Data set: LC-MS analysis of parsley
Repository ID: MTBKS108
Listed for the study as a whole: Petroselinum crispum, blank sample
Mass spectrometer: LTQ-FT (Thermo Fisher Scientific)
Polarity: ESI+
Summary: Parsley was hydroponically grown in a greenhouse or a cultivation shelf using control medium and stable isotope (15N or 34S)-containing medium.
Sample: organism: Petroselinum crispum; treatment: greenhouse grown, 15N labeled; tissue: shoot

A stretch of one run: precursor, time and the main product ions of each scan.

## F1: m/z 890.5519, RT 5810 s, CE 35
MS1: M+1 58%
{"productMz": [298.673,315.736,381.064,416.692,490.493,502.308,526.378,552.535,578.300,581.500,657.880,681.532,736.705,788.701,789.329,826.020,826.754,850.038], "relInt": [35.0,37.2,61.9,25.0,18.7,52.7,18.4,72.8,18.9,21.1,27.4,19.3,100.0,20.3,39.3,19.6,19.4,50.9]}

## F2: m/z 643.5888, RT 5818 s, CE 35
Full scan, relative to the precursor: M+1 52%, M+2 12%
{"productMz": [210.173,229.884,229.986,265.825,328.696,334.868,372.973,373.000,380.269,380.337,380.932,381.057,399.066,399.274,399.401,502.218,502.300,551.821], "relInt": [35.0,34.2,48.3,46.3,45.4,65.2,34.2,34.1,40.8,46.4,49.9,67.6,38.1,35.9,42.6,34.4,100.0,49.3]}

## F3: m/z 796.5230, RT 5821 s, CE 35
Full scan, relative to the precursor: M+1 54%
{"productMz": [275.712,315.726,315.745,334.864,334.885,381.058,396.652,442.014,480.408,480.455,552.530,593.341,593.665,674.730,696.568,696.677,736.660,736.758], "relInt": [36.5,30.8,53.3,54.2,30.1,75.7,31.7,42.6,39.2,57.7,100.0,34.1,34.5,33.4,31.6,32.6,58.0,36.0]}

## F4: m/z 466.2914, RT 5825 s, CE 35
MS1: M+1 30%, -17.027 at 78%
{"productMz": [123.851,126.109,126.126,268.067,268.113,290.816,290.847,315.745,334.882,335.008,335.045,353.912,381.071,409.026,409.137,409.249,432.086,442.082], "relInt": [37.4,23.7,28.6,25.0,30.4,27.1,28.5,41.3,100.0,29.3,22.9,46.4,85.6,21.9,31.4,22.9,36.7,28.9]}

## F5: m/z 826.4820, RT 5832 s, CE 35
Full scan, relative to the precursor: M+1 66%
{"productMz": [279.124,289.769,365.255,378.111,381.048,407.429,409.888,424.752,441.974,442.050,480.444,557.883,560.596,587.307,629.357,643.632,690.678,736.724], "relInt": [11.3,4.6,4.6,4.8,5.7,6.7,5.6,4.3,4.1,5.3,7.3,5.2,4.2,11.0,100.0,4.1,8.6,9.4]}

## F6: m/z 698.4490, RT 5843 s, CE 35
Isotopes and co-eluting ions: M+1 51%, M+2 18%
{"productMz": [199.205,227.892,275.234,297.874,297.919,315.741,378.803,378.883,400.494,411.745,425.098,501.359,502.175,502.261,502.312,526.020,552.332,565.142], "relInt": [26.4,25.7,26.0,33.1,27.1,58.7,26.0,28.4,27.8,26.9,49.6,100.0,29.0,37.7,57.7,27.1,37.3,30.5]}

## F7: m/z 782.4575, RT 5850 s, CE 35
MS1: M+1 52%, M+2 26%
{"productMz": [235.100,279.126,367.176,543.284,585.332,690.639,736.682], "relInt": [14.5,11.8,3.9,9.5,100.0,4.5,4.0]}

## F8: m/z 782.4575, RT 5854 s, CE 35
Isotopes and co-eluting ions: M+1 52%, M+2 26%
{"productMz": [225.090,236.112,334.862,380.681,406.801,418.368,437.108,502.297,525.873,572.433,585.333,586.330,600.219,630.329,630.463,690.656,711.658,736.693], "relInt": [21.6,32.2,42.5,21.5,21.6,26.9,24.2,47.3,23.7,36.1,49.5,75.1,22.7,30.1,27.6,100.0,22.4,77.1]}

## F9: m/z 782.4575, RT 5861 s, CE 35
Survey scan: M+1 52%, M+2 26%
{"productMz": [226.778,263.266,334.872,456.979,489.162,489.310,502.297,513.499,525.667,585.332,586.333,587.335,613.925,623.813,647.686,690.663,714.127,736.706], "relInt": [15.7,26.2,42.3,19.6,14.9,16.3,33.6,19.1,16.4,91.8,100.0,45.1,75.0,18.6,15.6,85.0,15.6,60.7]}

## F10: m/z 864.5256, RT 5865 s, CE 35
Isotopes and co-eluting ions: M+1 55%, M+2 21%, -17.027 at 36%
{"productMz": [315.740,323.020,331.213,336.988,381.047,460.257,460.371,460.442,480.448,502.300,585.856,690.671,743.433,809.125,819.759,825.099,847.499,850.057], "relInt": [44.9,23.4,26.1,20.7,38.2,27.0,20.4,22.2,34.3,50.4,19.0,83.9,49.7,28.6,25.1,20.3,100.0,56.0]}

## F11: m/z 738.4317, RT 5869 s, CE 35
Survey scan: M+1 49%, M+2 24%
{"productMz": [246.794,271.933,295.194,299.722,310.886,315.732,334.869,381.058,420.829,474.301,484.493,484.713,502.301,613.931,632.448,650.071,690.462,690.627], "relInt": [38.2,38.7,51.3,46.8,42.7,58.6,95.5,47.9,41.2,48.0,42.2,42.2,91.7,100.0,48.2,55.9,46.7,64.9]}

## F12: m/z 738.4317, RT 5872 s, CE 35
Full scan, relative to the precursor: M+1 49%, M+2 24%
{"productMz": [221.085,235.100,265.110,279.126,309.137,323.152,367.179,499.259,500.261,541.305,542.308,543.308], "relInt": [4.4,26.9,3.2,13.6,3.5,5.6,7.3,11.0,4.2,100.0,42.8,11.8]}

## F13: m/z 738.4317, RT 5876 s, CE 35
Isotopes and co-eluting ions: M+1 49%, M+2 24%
{"productMz": [235.099,279.126,334.865,367.179,381.051,499.261,500.261,541.305,542.308,543.310,690.646,704.402,736.700], "relInt": [11.6,9.4,4.2,5.8,6.3,5.0,8.7,55.9,100.0,5.8,6.2,6.2,6.0]}

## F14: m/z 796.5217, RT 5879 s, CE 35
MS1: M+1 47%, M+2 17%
{"productMz": [219.192,235.814,297.991,334.869,347.922,351.103,356.329,398.482,408.972,426.359,453.829,513.170,513.316,581.138,649.777,677.913,736.695,753.306], "relInt": [29.5,35.7,34.3,100.0,36.1,34.5,30.0,32.1,29.3,32.7,34.7,45.7,39.9,38.9,30.8,31.5,56.2,33.4]}

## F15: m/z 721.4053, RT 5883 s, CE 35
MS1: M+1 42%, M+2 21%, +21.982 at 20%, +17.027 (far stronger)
{"productMz": [232.073,232.135,242.227,315.723,381.048,385.146,385.200,404.681,409.374,409.989,502.291,546.433,568.086,587.448,587.533,590.171,649.905,690.645], "relInt": [32.4,25.5,35.2,38.2,95.5,26.6,26.0,27.1,26.7,34.2,80.8,28.6,42.4,37.1,28.8,26.7,25.7,100.0]}

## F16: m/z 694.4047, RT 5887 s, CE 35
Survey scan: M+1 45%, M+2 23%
{"productMz": [196.080,207.981,221.015,252.909,258.797,343.005,392.799,409.119,441.270,480.280,497.281,498.793,526.319,541.203,566.385,566.522,566.602,649.788], "relInt": [45.9,43.3,40.2,44.8,45.9,49.7,39.1,41.8,38.6,43.9,100.0,58.6,38.2,41.9,47.6,41.5,56.3,38.4]}

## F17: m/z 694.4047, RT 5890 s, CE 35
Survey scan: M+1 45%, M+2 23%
{"productMz": [221.085,235.100,265.111,279.126,309.137,323.153,367.178,455.232,497.278,498.281,499.280], "relInt": [6.1,34.2,3.7,16.0,5.9,8.7,4.1,9.7,100.0,37.6,9.1]}

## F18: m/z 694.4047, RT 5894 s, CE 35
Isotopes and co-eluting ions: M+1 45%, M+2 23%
{"productMz": [185.009,194.824,194.828,230.227,235.100,334.874,457.111,457.329,464.444,464.545,464.780,496.889,497.279,498.282,499.280,509.230,661.376,690.664], "relInt": [4.7,4.4,4.2,9.9,25.3,11.4,4.3,4.5,4.0,5.9,5.2,4.0,100.0,74.9,66.0,5.0,8.7,22.0]}

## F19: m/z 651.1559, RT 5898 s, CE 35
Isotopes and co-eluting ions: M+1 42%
{"productMz": [191.074,221.085,235.100,265.111,271.060,279.127,309.138,323.152,381.051,453.252,475.122,519.114,565.153], "relInt": [14.4,4.3,22.8,4.8,29.1,8.7,3.8,4.0,3.6,100.0,3.1,45.7,3.9]}

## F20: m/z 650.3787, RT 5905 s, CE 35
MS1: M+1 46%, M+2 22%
{"productMz": [184.785,209.770,209.790,245.179,245.208,275.061,333.231,334.863,368.652,425.432,453.252,453.472,483.298,483.741,502.289,504.575,581.413,642.675], "relInt": [4.5,8.7,4.2,4.4,7.0,4.3,6.0,13.2,5.4,4.2,100.0,6.2,6.4,4.1,11.2,5.6,4.3,5.6]}

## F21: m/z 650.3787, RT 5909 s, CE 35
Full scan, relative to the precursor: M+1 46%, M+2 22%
{"productMz": [191.074,221.085,235.100,265.111,271.061,272.064,279.126,309.137,323.153,367.179,411.205,412.208,453.252,454.255,455.255,519.115,520.118,615.344], "relInt": [17.7,7.0,29.6,6.3,28.4,4.0,15.3,6.0,4.9,3.7,14.4,3.1,100.0,31.6,6.3,16.5,3.5,3.6]}

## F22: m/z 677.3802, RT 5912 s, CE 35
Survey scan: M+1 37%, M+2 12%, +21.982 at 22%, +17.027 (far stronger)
{"productMz": [215.016,231.852,282.322,325.053,334.864,345.816,354.184,356.359,381.047,418.164,426.789,480.514,526.047,526.193,560.477,560.877,560.898,649.795], "relInt": [30.8,28.4,40.1,50.2,100.0,29.8,31.3,29.1,99.6,47.0,36.5,28.9,28.3,38.3,34.2,44.9,43.5,42.7]}

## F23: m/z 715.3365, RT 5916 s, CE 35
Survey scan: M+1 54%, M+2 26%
{"productMz": [201.937,202.166,218.918,220.014,232.953,233.016,315.726,334.127,334.862,381.046,441.131,488.890,548.852,549.267,581.399,650.079,668.729,690.637], "relInt": [24.6,19.3,16.9,14.8,15.2,16.0,37.7,15.2,43.9,59.9,20.6,31.9,19.8,27.4,21.6,25.0,29.2,100.0]}

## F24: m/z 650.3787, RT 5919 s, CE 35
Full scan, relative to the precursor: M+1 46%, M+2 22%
{"productMz": [315.719,376.667,380.851,381.039,390.898,438.108,438.224,452.800,502.273,505.187,545.614,582.009,583.589,583.708,601.312,601.434,606.792,613.431], "relInt": [61.5,28.5,25.5,100.0,30.2,27.6,31.2,28.3,61.0,28.1,27.6,29.6,26.7,41.9,25.2,42.9,30.0,31.3]}

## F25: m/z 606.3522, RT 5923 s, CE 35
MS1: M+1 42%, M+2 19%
{"productMz": [191.074,235.100,279.127,309.138,323.152,367.178,381.041,409.226,571.317], "relInt": [8.0,3.2,5.9,6.3,3.7,12.3,3.2,100.0,12.7]}

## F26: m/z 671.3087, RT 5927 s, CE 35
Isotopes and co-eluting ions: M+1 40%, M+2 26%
{"productMz": [206.265,214.080,214.782,214.835,215.780,283.806,307.988,315.727,396.453,413.137,500.186,548.564,552.312,594.654,595.101,649.446,649.974,650.051], "relInt": [46.0,58.9,72.1,48.3,48.6,64.7,52.7,90.8,44.1,100.0,68.3,59.0,48.7,43.9,42.9,48.8,44.2,52.2]}

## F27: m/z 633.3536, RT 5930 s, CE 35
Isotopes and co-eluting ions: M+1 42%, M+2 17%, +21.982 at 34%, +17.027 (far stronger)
{"productMz": [183.032,207.898,207.928,229.774,299.180,299.230,334.170,334.196,334.855,399.390,409.371,437.098,437.131,455.178,480.479,489.071,528.148,552.665], "relInt": [58.7,44.3,57.9,74.4,53.3,82.8,48.0,90.6,100.0,46.4,70.3,50.3,49.2,50.8,56.4,45.7,46.2,57.6]}

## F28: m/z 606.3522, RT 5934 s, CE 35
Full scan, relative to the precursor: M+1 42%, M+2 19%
{"productMz": [203.974,256.986,302.294,326.304,381.040,388.112,409.119,409.226,409.946,410.228,439.296,442.405,442.867,443.182,480.352,494.072,526.257,572.317], "relInt": [7.7,7.3,6.1,6.6,20.4,5.7,6.2,88.3,7.4,100.0,6.3,7.7,5.9,12.5,5.7,7.6,6.8,27.2]}

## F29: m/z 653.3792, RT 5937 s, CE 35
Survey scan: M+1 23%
{"productMz": [180.790,200.813,305.205,305.247,315.730,334.862,373.882,381.052,417.755,437.104,439.894,439.945,451.145,451.446,512.755,521.114,552.547,581.756], "relInt": [32.5,30.8,38.7,44.8,100.0,80.8,29.9,94.6,42.7,30.3,38.1,39.6,30.0,32.3,37.1,98.7,38.3,34.5]}

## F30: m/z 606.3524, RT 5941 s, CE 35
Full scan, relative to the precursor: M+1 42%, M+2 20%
{"productMz": [191.074,202.909,216.852,247.914,249.160,271.823,288.023,381.058,406.102,409.261,409.275,410.847,424.896,454.475,459.222,526.173,581.559,582.986], "relInt": [93.1,31.7,24.0,21.1,23.6,22.8,27.0,20.9,22.9,40.4,37.4,25.0,45.6,22.5,25.3,73.7,100.0,31.4]}

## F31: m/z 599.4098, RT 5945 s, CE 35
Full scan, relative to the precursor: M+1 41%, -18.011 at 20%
{"productMz": [188.779,209.109,209.120,242.220,280.934,281.058,315.725,334.863,409.153,435.471,462.219,469.510,507.927,508.045,526.055,564.206,596.987,597.521], "relInt": [38.4,51.6,36.4,39.1,36.7,42.6,100.0,76.3,41.7,58.4,40.0,38.7,38.5,63.6,41.0,62.7,37.4,36.6]}

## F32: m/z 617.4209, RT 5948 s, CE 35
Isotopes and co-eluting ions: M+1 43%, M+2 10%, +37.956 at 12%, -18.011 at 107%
{"productMz": [259.305,264.727,292.162,295.200,354.306,354.329,354.376,365.224,377.880,391.950,395.067,409.280,436.180,455.447,480.424,581.557,585.833,613.670], "relInt": [43.8,36.5,34.7,41.9,37.6,34.9,46.8,36.9,53.6,70.6,49.9,58.7,62.6,45.6,55.8,100.0,83.7,43.8]}

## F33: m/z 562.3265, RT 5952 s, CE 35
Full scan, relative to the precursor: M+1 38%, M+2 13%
{"productMz": [163.163,194.119,210.868,210.884,210.917,294.729,299.007,331.384,338.695,409.357,421.987,423.983,474.345,474.710,496.470,502.281,518.970,537.277], "relInt": [44.3,43.6,33.6,38.8,34.2,40.6,45.4,45.3,45.1,38.7,34.5,43.2,34.5,34.4,34.1,100.0,38.2,33.5]}

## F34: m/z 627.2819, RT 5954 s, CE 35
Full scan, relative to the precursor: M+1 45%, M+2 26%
{"productMz": [164.983,174.897,174.919,186.868,189.031,196.194,221.008,276.914,276.974,295.752,334.859,373.296,374.297,376.076,418.500,418.681,511.557,598.282], "relInt": [17.9,10.2,9.0,10.0,10.8,8.2,22.1,9.4,7.8,8.6,34.5,53.8,100.0,8.0,9.3,12.1,12.7,19.6]}

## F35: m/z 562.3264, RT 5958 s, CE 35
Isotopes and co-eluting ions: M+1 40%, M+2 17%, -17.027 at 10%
{"productMz": [170.931,191.073,201.969,226.878,234.180,334.859,365.168,365.198,366.201,380.855,409.289,441.828,451.859,474.775,482.748,502.286,512.208,528.289], "relInt": [3.9,8.3,6.9,4.0,4.0,8.2,4.1,81.6,100.0,5.2,6.1,4.6,4.4,4.4,4.2,7.1,6.6,34.6]}

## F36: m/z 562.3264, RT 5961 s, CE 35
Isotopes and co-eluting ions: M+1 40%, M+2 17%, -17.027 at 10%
{"productMz": [150.050,232.081,248.055,248.087,270.902,271.013,315.735,315.781,334.876,365.199,366.202,367.202,367.390,455.774,456.083,528.294,529.288,550.878], "relInt": [6.8,3.5,3.7,3.5,3.3,3.5,8.7,4.1,8.4,100.0,73.9,17.2,3.3,3.9,3.9,28.7,15.2,3.6]}

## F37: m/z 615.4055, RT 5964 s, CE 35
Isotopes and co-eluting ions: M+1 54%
{"productMz": [205.026,254.010,258.117,258.145,315.731,334.863,377.250,393.436,428.774,428.840,429.280,435.937,437.133,447.293,539.350,557.363,597.397,613.564], "relInt": [3.9,3.5,4.7,3.8,8.8,7.2,9.8,3.5,3.6,3.3,36.8,3.2,3.2,12.8,6.4,45.4,100.0,3.3]}

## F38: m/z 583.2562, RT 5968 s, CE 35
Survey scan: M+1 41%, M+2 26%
{"productMz": [164.074,238.888,274.325,292.830,334.865,335.325,394.667,434.951,473.540,480.073,480.393,502.298,502.446,523.655,526.125,542.265,552.350,555.873], "relInt": [39.1,46.1,44.9,51.1,100.0,40.1,78.8,47.2,48.9,41.5,33.6,51.9,39.7,37.3,36.8,46.7,41.6,46.8]}

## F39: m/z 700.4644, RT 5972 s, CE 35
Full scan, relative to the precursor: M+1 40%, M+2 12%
{"productMz": [199.842,199.884,243.201,276.270,299.255,299.275,315.737,332.099,350.145,356.389,409.155,501.658,501.716,526.278,527.079,527.109,552.741,581.812], "relInt": [51.1,53.2,58.7,82.6,51.0,56.0,100.0,59.6,64.1,51.6,42.1,50.1,65.0,63.7,52.7,43.0,52.1,44.0]}

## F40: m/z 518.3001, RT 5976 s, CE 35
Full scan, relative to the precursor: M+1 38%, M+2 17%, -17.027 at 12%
{"productMz": [265.110,309.137,321.172,353.163,483.262], "relInt": [3.2,5.7,100.0,5.5,16.2]}

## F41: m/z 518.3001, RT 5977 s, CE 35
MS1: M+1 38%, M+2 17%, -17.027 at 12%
{"productMz": [177.883,293.847,296.331,306.271,314.255,315.726,321.172,321.342,322.065,322.175,425.018,434.153,459.338,459.498,461.117,500.280,515.237,515.462], "relInt": [5.7,6.5,18.4,5.7,5.6,11.8,100.0,5.7,6.4,73.7,15.6,7.7,7.0,6.2,6.1,5.9,7.0,7.5]}

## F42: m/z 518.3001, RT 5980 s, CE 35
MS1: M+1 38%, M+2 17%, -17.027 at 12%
{"productMz": [150.936,166.124,190.806,239.238,270.316,290.806,296.330,325.076,392.150,411.172,425.024,434.479,434.529,436.434,436.489,442.078,452.203,480.531], "relInt": [22.4,18.2,17.3,18.7,57.9,31.3,100.0,20.6,17.6,16.5,34.5,18.0,26.3,20.6,23.6,22.0,24.5,17.3]}

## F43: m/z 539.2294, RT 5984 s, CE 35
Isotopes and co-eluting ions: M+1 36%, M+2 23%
{"productMz": [146.131,204.082,221.238,255.853,293.713,319.819,334.861,356.330,388.827,438.684,438.834,495.785,497.304,515.689], "relInt": [31.3,27.3,32.5,26.8,33.6,67.8,100.0,26.5,38.3,27.1,34.4,46.2,41.9,67.6]}

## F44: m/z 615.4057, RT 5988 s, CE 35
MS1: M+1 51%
{"productMz": [334.867,373.111,378.251,390.146,429.277,430.283,433.038,448.294,502.306,522.359,556.387,557.364,558.367,581.609,594.434,597.396,598.400], "relInt": [4.9,3.2,5.4,3.0,12.2,17.3,3.6,6.3,9.0,4.9,4.1,16.5,19.2,14.6,3.4,15.6,100.0]}

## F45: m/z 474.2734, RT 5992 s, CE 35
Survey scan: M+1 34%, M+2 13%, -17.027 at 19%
{"productMz": [136.128,213.133,221.973,222.003,259.871,277.033,277.083,277.146,315.719,367.197,378.375,416.001,416.240,448.146,453.096,453.182,453.245,460.416], "relInt": [30.3,30.2,24.6,32.3,39.4,22.9,23.7,100.0,60.2,69.0,34.9,32.2,23.5,30.8,26.9,24.1,35.0,43.3]}

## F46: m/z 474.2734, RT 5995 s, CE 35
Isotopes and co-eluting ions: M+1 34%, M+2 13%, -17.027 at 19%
{"productMz": [135.865,135.904,227.741,247.932,279.880,292.689,334.859,334.915,383.305,383.357,459.527], "relInt": [49.1,42.3,61.2,66.0,59.6,64.6,100.0,36.8,45.8,40.1,53.9]}

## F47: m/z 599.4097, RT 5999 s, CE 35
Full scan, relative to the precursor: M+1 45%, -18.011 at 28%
{"productMz": [190.069,208.993,293.914,311.975,312.054,315.727,377.248,417.281,430.283,431.297,457.317,500.311,502.292,540.360,541.279,581.400,581.594,581.666], "relInt": [11.0,11.2,23.4,10.9,14.6,21.6,47.2,32.6,40.5,24.0,11.5,16.7,38.6,27.5,11.0,54.0,100.0,12.2]}

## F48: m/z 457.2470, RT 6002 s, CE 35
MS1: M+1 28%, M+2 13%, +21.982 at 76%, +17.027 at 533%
{"productMz": [135.129,204.040,204.048,205.929,205.971,205.974,240.924,240.957,315.718,318.750,334.856,399.156,414.279,414.342,435.082,445.183,445.456,445.512], "relInt": [40.3,35.1,29.6,38.0,51.8,51.8,38.7,43.4,74.1,59.9,100.0,46.0,41.5,46.3,36.7,40.7,39.3,39.8]}

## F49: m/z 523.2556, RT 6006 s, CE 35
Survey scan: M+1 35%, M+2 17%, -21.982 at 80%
{"productMz": [181.214,186.155,235.783,274.169,292.987,293.101,334.838,355.053,380.781,401.002,404.942,406.471,416.997,417.077,431.965,437.257,437.296,480.531], "relInt": [31.4,31.0,37.7,43.8,27.6,35.6,100.0,28.3,40.6,35.3,29.6,43.8,28.0,31.8,50.7,41.9,34.3,27.7]}

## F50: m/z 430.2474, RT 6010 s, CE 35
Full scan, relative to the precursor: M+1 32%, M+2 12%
{"productMz": [125.117,129.020,131.144,138.917,138.953,173.054,173.087,216.837,238.094,241.255,245.233,265.304,332.188,334.856,345.800,409.198,418.499,424.819], "relInt": [62.8,48.1,51.0,48.4,47.1,45.9,48.9,55.2,53.9,63.8,43.4,43.3,53.2,100.0,54.6,50.6,41.0,55.4]}

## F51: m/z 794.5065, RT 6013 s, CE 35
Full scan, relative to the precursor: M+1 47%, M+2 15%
{"productMz": [230.160,259.008,266.112,276.259,283.300,283.338,411.391,471.103,471.377,502.343,552.510,581.587,674.534,685.834,690.913,736.664,768.821,769.258], "relInt": [15.3,24.2,18.2,29.9,15.1,22.2,16.7,17.9,15.3,19.6,74.9,100.0,15.7,17.7,18.1,51.8,22.6,15.2]}

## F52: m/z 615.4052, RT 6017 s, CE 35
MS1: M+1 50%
{"productMz": [334.859,364.240,377.244,381.047,389.251,429.280,447.289,460.430,502.288,523.247,526.130,526.167,552.509,557.364,566.630,581.798,597.398,599.545], "relInt": [9.1,7.5,8.6,6.6,9.0,32.4,9.6,6.0,8.3,5.5,5.1,15.0,10.6,53.8,6.4,5.4,100.0,7.1]}

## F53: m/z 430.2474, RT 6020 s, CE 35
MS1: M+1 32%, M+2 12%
{"productMz": [127.063,135.098,170.053,219.872,219.938,248.989,249.045,263.758,274.270,276.244,276.252,281.706,351.677,352.369,399.854,420.842,424.049,424.119], "relInt": [59.9,55.4,71.1,60.0,63.2,60.7,69.3,91.4,56.6,58.9,63.3,62.0,64.9,60.5,100.0,63.7,65.3,59.1]}

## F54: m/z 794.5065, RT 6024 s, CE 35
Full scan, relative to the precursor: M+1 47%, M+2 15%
{"productMz": [241.874,241.907,334.856,356.358,362.193,362.226,425.009,459.350,493.684,522.331,552.509,618.172,618.340,618.699,722.071,732.562,789.277,789.402], "relInt": [29.4,35.2,80.9,35.3,33.0,29.8,65.7,30.9,30.8,52.8,100.0,30.5,41.5,46.3,34.0,32.4,75.6,39.2]}

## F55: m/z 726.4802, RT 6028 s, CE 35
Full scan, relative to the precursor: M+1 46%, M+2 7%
{"productMz": [206.798,223.161,248.115,254.951,276.703,328.029,337.688,423.706,486.117,502.345,525.412,526.231,551.723,561.412,562.417,581.580,632.935,708.825], "relInt": [21.0,20.2,21.6,20.8,29.8,26.7,22.2,18.8,20.8,19.8,19.4,36.6,18.8,32.4,64.4,100.0,19.1,20.9]}

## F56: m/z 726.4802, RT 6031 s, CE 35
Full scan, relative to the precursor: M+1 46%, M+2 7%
{"productMz": [201.158,202.189,217.231,292.364,308.718,315.722,328.257,529.386,530.395,552.503,561.233,562.424,634.489,634.946,650.980,661.942,696.679,719.937], "relInt": [17.8,20.1,21.1,18.1,18.9,36.8,23.2,37.1,46.7,100.0,19.0,30.0,17.7,18.4,20.7,20.1,19.9,27.2]}

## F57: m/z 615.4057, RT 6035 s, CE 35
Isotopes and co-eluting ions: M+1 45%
{"productMz": [204.871,334.866,360.226,381.050,384.360,480.459,526.175,552.475,552.532,557.195,557.367,558.369,581.551,583.902,597.394,598.399,602.634,613.863], "relInt": [12.4,28.1,10.7,24.1,18.8,36.5,40.6,16.8,32.1,11.5,49.4,55.1,33.4,13.8,36.8,100.0,13.0,28.1]}

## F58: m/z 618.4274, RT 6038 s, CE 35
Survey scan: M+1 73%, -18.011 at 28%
{"productMz": [203.053,203.072,249.193,281.007,315.712,334.660,334.714,334.841,390.784,460.523,479.694,483.015,485.402,485.595,550.610,550.733,552.498,613.203], "relInt": [26.3,27.3,44.9,27.7,57.0,23.0,23.0,44.8,27.1,22.0,24.1,34.4,35.0,23.9,26.0,24.6,100.0,37.1]}

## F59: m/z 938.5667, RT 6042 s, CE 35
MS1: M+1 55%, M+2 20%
{"productMz": [254.307,315.718,320.766,334.852,392.400,502.275,524.683,552.559,579.743,579.770,614.164,618.506,638.801,641.763,736.666,779.793,795.272,932.583], "relInt": [28.8,47.1,20.4,44.0,20.1,54.6,23.1,38.1,20.8,22.1,30.2,25.9,21.3,19.6,100.0,21.3,27.1,26.9]}

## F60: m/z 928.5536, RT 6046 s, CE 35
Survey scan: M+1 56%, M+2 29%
{"productMz": [304.960,305.044,305.113,315.718,334.856,336.746,359.424,373.939,374.011,425.005,441.488,613.680,672.083,751.640,789.280,846.747,866.661,886.357], "relInt": [39.8,32.4,32.3,100.0,63.6,41.1,33.0,34.7,32.5,35.3,34.8,43.2,49.0,40.3,99.1,38.9,68.0,48.9]}

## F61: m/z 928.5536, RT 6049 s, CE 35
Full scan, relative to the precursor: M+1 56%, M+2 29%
{"productMz": [334.850,334.871,352.280,367.668,407.154,420.450,434.087,500.409,502.272,543.420,581.575,661.195,673.459,736.656,789.267,789.642,842.956,892.793], "relInt": [18.4,9.4,10.5,14.1,9.6,14.7,10.3,10.4,28.9,9.1,100.0,9.6,11.7,32.3,28.6,13.0,10.5,9.4]}

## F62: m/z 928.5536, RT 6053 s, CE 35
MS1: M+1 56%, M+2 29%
{"productMz": [276.080,334.854,349.803,381.005,429.343,496.072,502.263,525.841,552.487,626.924,685.282,705.138,725.445,845.388,845.871,863.234,863.746,883.416], "relInt": [19.2,46.7,26.1,18.6,25.8,39.5,65.1,18.2,100.0,30.6,35.1,24.4,41.2,19.8,37.7,29.6,27.9,27.0]}

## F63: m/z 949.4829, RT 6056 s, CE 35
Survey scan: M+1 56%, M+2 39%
{"productMz": [308.332,308.673,355.957,360.036,473.151,473.226,473.522,480.426,526.179,552.511,569.018,569.045,650.042,670.763,671.064,710.016,736.061,799.683], "relInt": [23.8,26.1,19.6,32.7,20.7,24.7,28.8,48.2,56.2,100.0,29.6,29.2,63.1,21.7,31.8,19.9,22.0,22.6]}

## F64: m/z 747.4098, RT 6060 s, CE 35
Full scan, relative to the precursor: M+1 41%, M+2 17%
{"productMz": [204.195,245.147,263.016,263.098,322.923,334.848,379.653,379.775,384.739,417.505,504.740,542.763,545.470,552.494,581.044,583.396,597.605,736.655], "relInt": [28.0,24.5,18.8,21.1,19.4,41.8,17.1,17.1,17.2,16.9,18.4,17.2,21.8,35.1,25.4,69.7,17.1,100.0]}

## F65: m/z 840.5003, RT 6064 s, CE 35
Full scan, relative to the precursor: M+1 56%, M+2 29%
{"productMz": [249.753,249.791,249.816,356.403,409.105,435.878,449.195,552.505,607.467,607.596,690.527,696.804,697.359,707.181,736.663,743.750,800.825,808.676], "relInt": [16.4,17.8,20.5,16.9,18.0,16.3,24.2,42.7,20.6,18.2,19.4,17.2,20.9,19.2,100.0,18.0,29.5,36.6]}

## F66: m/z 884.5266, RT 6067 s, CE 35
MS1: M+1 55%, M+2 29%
{"productMz": [266.174,271.252,334.856,385.664,421.329,434.948,450.869,450.925,517.735,544.416,552.505,581.892,627.263,690.390,789.288,833.302,836.184,849.992], "relInt": [45.1,48.7,71.6,43.0,41.2,43.6,45.8,60.4,54.5,46.9,69.2,43.0,85.0,50.8,100.0,43.3,46.5,50.7]}

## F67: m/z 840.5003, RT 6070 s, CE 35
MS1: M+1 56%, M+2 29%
{"productMz": [263.113,265.109,265.161,295.140,315.715,334.851,417.347,480.210,502.270,520.541,525.785,551.295,551.425,552.497,723.367,730.902,736.645,840.492], "relInt": [65.0,43.1,29.2,38.8,40.9,60.4,25.8,27.1,52.4,22.6,21.7,27.4,25.0,73.0,22.1,25.9,55.4,100.0]}

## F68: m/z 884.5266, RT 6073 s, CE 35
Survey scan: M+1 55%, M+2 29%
{"productMz": [331.785,334.847,385.162,404.384,409.354,424.446,432.007,509.265,531.133,544.816,634.040,637.221,649.396,673.242,736.656,744.440,789.276,849.984], "relInt": [31.2,65.3,21.0,29.2,26.3,21.0,23.6,30.4,28.6,28.5,29.2,20.9,25.2,36.2,100.0,25.1,47.9,50.0]}

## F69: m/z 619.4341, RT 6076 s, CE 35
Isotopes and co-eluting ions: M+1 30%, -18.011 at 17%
{"productMz": [234.814,266.878,327.340,381.033,381.187,388.282,416.062,433.929,434.078,441.999,502.295,525.943,526.040,552.495,552.545,556.234,581.631,613.935], "relInt": [30.3,44.1,28.5,46.7,28.6,27.6,27.1,27.3,30.9,53.1,49.0,27.8,27.7,50.3,75.5,27.6,100.0,67.5]}

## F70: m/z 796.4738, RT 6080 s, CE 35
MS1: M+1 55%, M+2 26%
{"productMz": [230.210,248.245,291.275,304.284,308.674,308.896,319.305,412.490,412.785,502.271,507.054,525.897,545.949,552.492,576.492,650.453,736.651,765.219], "relInt": [43.6,39.5,21.7,21.6,20.7,19.8,26.2,21.4,20.9,55.5,23.9,23.2,37.2,98.3,19.3,20.9,100.0,20.0]}

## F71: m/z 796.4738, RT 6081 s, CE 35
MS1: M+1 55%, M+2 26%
{"productMz": [235.099,251.112,252.118,253.109,263.112,264.114,265.110,279.125,307.139,309.137,315.723,369.817,460.266,552.519,689.394,690.757,736.687,789.310], "relInt": [32.4,100.0,12.1,9.5,97.9,9.9,30.4,24.5,18.0,16.0,8.6,8.0,6.4,18.5,10.2,6.3,17.0,7.4]}

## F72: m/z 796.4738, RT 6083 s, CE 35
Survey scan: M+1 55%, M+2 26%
{"productMz": [235.099,251.112,252.110,263.112,263.136,265.110,279.125,284.158,295.139,307.139,309.136,415.051,460.934,526.201,552.526,678.922,736.694,789.314], "relInt": [25.3,88.2,9.0,100.0,9.5,29.0,27.5,9.2,14.7,17.5,14.1,8.1,10.8,19.1,17.9,8.1,21.1,7.7]}

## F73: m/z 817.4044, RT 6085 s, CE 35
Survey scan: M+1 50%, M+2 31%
{"productMz": [315.731,334.893,394.660,417.264,436.172,442.927,447.246,493.428,493.599,502.302,535.521,552.514,559.986,634.284,634.674,654.434,696.050,736.696], "relInt": [29.4,50.2,35.6,27.5,25.5,26.7,26.7,25.8,30.5,81.0,26.4,64.0,29.7,31.8,26.3,38.3,26.0,100.0]}

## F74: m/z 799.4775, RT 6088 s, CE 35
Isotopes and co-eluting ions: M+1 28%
{"productMz": [219.780,315.713,334.842,368.325,420.378,435.441,440.115,491.144,491.264,526.163,549.271,552.493,604.503,611.728,736.650,768.961,769.145,781.448], "relInt": [14.6,16.6,18.1,17.2,10.4,11.2,11.9,13.5,100.0,21.1,27.6,20.7,9.9,12.6,49.1,13.0,11.1,55.4]}
